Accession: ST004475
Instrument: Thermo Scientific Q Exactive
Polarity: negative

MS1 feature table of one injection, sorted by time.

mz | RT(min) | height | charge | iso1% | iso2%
173.045 | 9.07 | 1.3e5 | - | - | -
156.997 | 9.07 | 5.1e4 | - | - | -
96.976 | 9.08 | 1.9e5 | - | - | -
189.040 | 9.08 | 7.0e4 | - | - | -
297.107 | 9.08 | 6.1e4 | - | - | -
131.035 | 9.09 | 2.4e5 | - | - | -
160.893 | 9.09 | 4.1e4 | - | - | -
257.114 | 9.10 | 3.4e4 | - | - | -
304.061 | 9.11 | 4.8e4 | - | - | -
191.056 | 9.12 | 8.6e4 | - | - | -
356.104 | 9.12 | 3.8e4 | - | - | -
123.027 | 9.13 | 5.8e4 | - | - | -
240.871 | 9.13 | 4.6e4 | - | - | -
237.871 | 9.13 | 3.2e4 | - | - | -
140.964 | 9.14 | 2.0e5 | - | - | -
410.564 | 9.14 | 3.9e4 | - | - | -
156.895 | 9.14 | 3.4e4 | - | - | -
177.040 | 9.15 | 7.0e4 | - | - | -
238.870 | 9.15 | 2.9e4 | - | - | -
122.033 | 9.16 | 1.6e5 | - | - | -
175.025 | 9.16 | 1.1e5 | - | - | -
198.954 | 9.16 | 6.6e4 | - | - | -
162.893 | 9.16 | 5.4e4 | - | - | -
280.957 | 9.16 | 3.9e4 | - | - | -
159.894 | 9.19 | 4.3e4 | - | - | -
179.038 | 9.20 | 1.9e5 | - | - | -
205.035 | 9.20 | 7.3e4 | - | - | -
148.033 | 9.20 | 4.4e4 | - | - | -
140.963 | 9.21 | 2.0e5 | - | - | -
132.900 | 9.21 | 2.9e4 | - | - | -
169.985 | 9.22 | 2.8e5 | - | - | -
166.975 | 9.22 | 2.3e5 | - | - | -
259.022 | 9.22 | 4.4e4 | - | - | -
161.936 | 9.23 | 8.2e4 | - | - | -
174.934 | 9.23 | 4.3e4 | - | - | -
168.043 | 9.23 | 4.0e4 | - | - | -
117.929 | 9.24 | 3.1e5 | 1 | 7 | -
156.945 | 9.24 | 6.1e4 | - | - | -
235.046 | 9.24 | 3.3e4 | - | - | -
247.057 | 9.24 | 3.1e4 | - | - | -
179.038 | 9.25 | 2.1e5 | - | - | -
141.071 | 9.25 | 1.6e5 | - | - | -
114.934 | 9.25 | 1.4e5 | - | - | -
195.906 | 9.25 | 1.3e5 | - | - | -
118.927 | 9.25 | 8.1e4 | - | - | -
171.911 | 9.25 | 6.8e4 | - | - | -
142.925 | 9.25 | 6.4e4 | - | - | -
216.854 | 9.25 | 4.2e4 | - | - | -
115.921 | 9.26 | 1.1e5 | - | - | -
161.914 | 9.26 | 7.8e4 | - | - | -
192.911 | 9.26 | 4.5e4 | - | - | -
124.906 | 9.26 | 3.2e4 | - | - | -
159.939 | 9.27 | 3.1e5 | - | - | -
140.964 | 9.27 | 2.0e5 | - | - | -
136.892 | 9.27 | 1.7e5 | - | - | -
448.004 | 9.27 | 6.5e4 | - | - | -
135.895 | 9.27 | 6.2e4 | - | - | -
505.979 | 9.28 | 1.8e5 | 1 | 8 | -
236.953 | 9.28 | 8.5e4 | - | - | -
253.484 | 9.28 | 3.0e4 | - | - | -
116.969 | 9.29 | 3.4e4 | - | - | -
252.988 | 9.30 | 4.7e4 | - | - | -
140.963 | 9.31 | 1.8e5 | - | - | -
148.907 | 9.32 | 7.8e4 | - | - | -
371.538 | 9.33 | 9.3e4 | 2 | 29 | -
141.070 | 9.34 | 2.0e5 | - | - | -
338.067 | 9.34 | 6.6e4 | - | - | -
410.564 | 9.37 | 1.1e5 | 2 | 31 | -
106.041 | 9.38 | 2.1e5 | - | - | -
116.035 | 9.38 | 1.2e5 | - | - | -
124.052 | 9.38 | 8.6e4 | - | - | -
118.051 | 9.38 | 8.1e4 | - | - | -
86.025 | 9.38 | 7.0e4 | - | - | -
144.067 | 9.38 | 6.2e4 | - | - | -
120.038 | 9.38 | 4.7e4 | - | - | -
77.015 | 9.38 | 3.4e4 | - | - | -
97.041 | 9.38 | 3.0e4 | - | - | -
83.001 | 9.38 | 2.9e4 | - | - | -
125.036 | 9.38 | 2.8e4 | - | - | -
74.024 | 9.39 | 2.0e5 | - | - | -
140.963 | 9.42 | 2.0e5 | - | - | -
282.958 | 9.48 | 4.9e4 | - | - | -
191.104 | 9.51 | 7.2e4 | - | - | -
190.936 | 9.53 | 7.9e4 | - | - | -
83.001 | 9.53 | 3.7e4 | - | - | -
136.863 | 9.53 | 3.5e4 | - | - | -
184.986 | 9.54 | 2.2e5 | - | - | -
425.081 | 9.54 | 7.7e4 | - | - | -
289.115 | 9.54 | 4.4e4 | - | - | -
96.939 | 9.55 | 1.6e5 | - | - | -
141.071 | 9.56 | 1.8e5 | - | - | -
191.105 | 9.56 | 9.3e4 | - | - | -
194.030 | 9.57 | 2.2e5 | - | - | -
193.024 | 9.57 | 1.3e5 | - | - | -
298.932 | 9.58 | 6.8e4 | - | - | -
187.996 | 9.59 | 2.5e5 | - | - | -
173.009 | 9.59 | 1.0e5 | - | - | -
98.956 | 9.59 | 5.0e4 | - | - | -
387.551 | 9.59 | 3.9e4 | - | - | -
294.993 | 9.60 | 3.4e5 | - | - | -
